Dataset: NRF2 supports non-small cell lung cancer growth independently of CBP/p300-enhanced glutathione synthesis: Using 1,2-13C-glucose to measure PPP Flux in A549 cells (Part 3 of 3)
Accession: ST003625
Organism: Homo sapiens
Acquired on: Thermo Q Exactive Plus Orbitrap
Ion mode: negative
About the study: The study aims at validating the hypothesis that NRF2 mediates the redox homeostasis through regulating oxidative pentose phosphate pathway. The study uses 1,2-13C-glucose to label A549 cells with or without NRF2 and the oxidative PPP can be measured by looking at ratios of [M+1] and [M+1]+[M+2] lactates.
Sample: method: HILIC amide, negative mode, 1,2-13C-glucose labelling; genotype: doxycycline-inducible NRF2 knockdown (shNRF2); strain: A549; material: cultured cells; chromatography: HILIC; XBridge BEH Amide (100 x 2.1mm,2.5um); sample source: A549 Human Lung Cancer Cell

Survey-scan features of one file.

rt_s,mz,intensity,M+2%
306,507.141,6.5e5,-
306,173.008,5.7e5,-
306,252.064,4.8e5,-
306,160.530,3.4e5,-
306,61.017,4.6e6,-
306,425.146,4.1e6,-
306,342.044,2.4e6,18
306,196.061,2.0e6,18
306,244.084,1.4e6,-
306,243.061,1.3e6,-
306,172.061,1.3e6,-
306,344.525,8.7e5,-
306,525.110,8.3e5,28
306,686.195,7.7e5,30
306,244.065,7.0e5,-
306,428.029,5.7e5,-
306,322.049,4.3e5,-
306,75.513,4.0e5,-
306,346.030,3.8e5,-
306,173.064,3.8e5,-
306,113.014,3.6e5,-
306,169.039,3.6e5,-
306,526.161,3.5e5,-
306,281.039,4.7e5,-
306,290.556,4.0e5,-
306,430.036,3.9e5,-
306,258.062,3.9e5,-
306,245.068,3.2e5,-
306,426.022,1.2e6,-
306,262.025,6.2e5,-
306,286.048,4.9e5,-
306,196.994,3.2e5,-
307,259.022,9.8e5,-
307,427.026,9.5e5,-
307,95.981,5.9e5,-
307,689.055,3.0e5,-
307,506.992,2.1e6,-
307,344.024,8.7e5,-
307,435.557,5.6e5,-
307,436.560,4.8e5,-
307,167.974,3.3e5,-
307,505.989,2.8e6,-
307,402.995,8.2e5,-
307,291.017,3.8e5,-
307,382.550,3.4e5,-
307,383.051,3.4e5,-
307,406.005,3.1e5,-
307,405.002,3.0e5,-
308,290.013,7.9e5,-
308,429.032,3.9e5,-
308,132.965,3.7e5,-
308,381.547,7.4e5,-
308,115.030,7.2e5,-
308,583.041,6.3e5,-
308,403.999,5.1e5,-
308,177.031,4.7e5,-
308,90.046,4.1e5,-
308,581.034,1.3e6,-
308,510.002,7.3e5,-
308,133.008,4.8e5,-
308,585.047,3.2e5,-
308,584.044,4.6e5,-
309,507.995,1.3e6,-
309,508.999,9.7e5,-
309,133.008,4.9e5,-
309,118.997,3.3e5,-
309,168.050,3.2e5,-
309,174.988,4.4e6,-
309,91.030,7.0e5,-
309,87.008,5.1e5,-
309,133.018,5.3e5,-
309,387.118,4.1e5,-
310,130.086,2.6e6,-
310,114.935,7.4e5,-
310,422.088,5.5e5,19
310,127.000,3.1e6,-
310,132.962,4.3e5,-
310,171.910,3.7e5,-
310,116.071,1.3e6,-
310,123.901,1.0e6,-
310,158.911,4.2e5,-
310,91.030,7.6e5,-
311,221.060,2.6e6,6
311,239.016,5.1e5,-
311,125.899,4.0e5,-
311,132.965,3.9e5,-
311,231.978,4.2e5,-
311,116.933,3.7e5,-
311,90.046,4.2e5,-
312,156.981,3.7e5,-
312,184.985,7.6e5,-
312,405.002,4.1e5,-
313,155.001,3.5e6,-
313,483.965,1.7e6,-
313,402.995,1.2e6,-
313,110.024,1.2e6,-
313,484.968,1.0e6,-
313,485.972,8.5e5,-
313,91.030,8.1e5,-
313,486.975,6.3e5,13
313,482.962,2.8e6,-
313,130.086,2.3e6,-
313,425.081,8.9e5,14
313,127.000,2.6e6,-
313,186.992,5.8e5,-
313,406.005,3.7e5,-
314,403.999,7.1e5,-
314,307.069,4.5e5,-
314,613.153,2.4e6,13
314,110.024,1.3e6,-
314,316.060,8.1e5,-
314,633.128,6.0e5,27
314,396.602,3.8e5,-
314,67.906,3.7e5,-
314,89.023,1.9e6,-
314,196.994,8.6e5,-
314,154.947,3.7e5,-
314,91.030,8.2e5,-
314,272.089,3.7e5,-
315,333.029,4.2e5,-
315,158.938,4.7e5,-
315,130.086,2.3e6,-
316,338.989,3.3e5,-
316,449.105,2.3e6,-
316,451.112,8.2e5,-
316,340.996,7.3e5,-
316,135.029,6.2e5,-
316,306.065,4.7e5,-
317,130.086,2.4e6,-
317,176.935,7.3e5,-
317,91.030,8.2e5,-
317,133.008,3.4e5,-
317,89.023,2.0e6,-
317,61.987,1.9e6,-
317,186.964,3.3e5,-
318,117.009,7.1e5,-
318,171.910,5.8e5,-
318,116.927,1.6e6,-
318,236.988,3.4e5,-
318,174.946,1.6e6,-
318,481.978,1.1e6,-
318,196.894,9.2e5,-
318,132.963,4.1e5,-
318,402.011,3.3e5,-
319,194.946,1.0e6,-
319,91.030,8.0e5,-
319,89.023,2.3e6,-
319,252.999,4.8e5,-
320,482.981,3.4e5,-
320,60.992,1.3e6,-
320,117.009,7.3e5,-
321,65.013,1.3e6,-
321,116.927,1.8e6,-
321,159.113,1.3e6,-
321,113.014,4.3e5,-
321,112.011,5.1e5,-
322,130.086,2.1e6,-
322,117.009,1.1e6,-
322,133.008,6.4e5,-
322,132.029,1.4e6,-
322,91.030,8.6e5,-
323,61.987,3.2e6,-
323,89.023,2.4e6,-
323,133.062,7.0e5,19
323,103.002,3.6e5,-
323,117.009,1.3e6,-
323,61.017,4.8e6,-
323,127.000,2.6e6,-
323,197.057,1.5e6,-
323,195.050,1.1e6,-
323,156.077,9.0e5,-
323,174.101,8.1e5,-
323,369.198,7.8e5,-
323,241.060,3.2e5,-
323,154.061,1.9e6,-
323,255.107,1.7e6,-
323,119.016,1.1e6,-
323,91.030,8.3e5,-
323,271.081,8.2e5,-
323,132.964,6.9e5,18
323,293.063,5.2e5,-
323,117.018,5.0e5,-
324,135.029,2.8e6,21
324,165.040,8.7e5,-
324,347.216,7.0e5,-
324,74.024,5.9e5,-
324,521.328,3.3e5,-
324,134.020,3.1e5,-
324,134.036,3.0e5,-
324,78.958,2.9e6,-
324,133.017,1.1e6,-
324,166.043,6.7e5,-
324,193.035,5.3e5,-
324,94.979,7.0e5,-
324,133.064,5.1e5,-
324,179.037,5.4e5,-
324,113.035,3.1e5,-
325,130.086,2.0e6,-
325,119.034,5.3e5,-
325,133.061,4.4e5,-
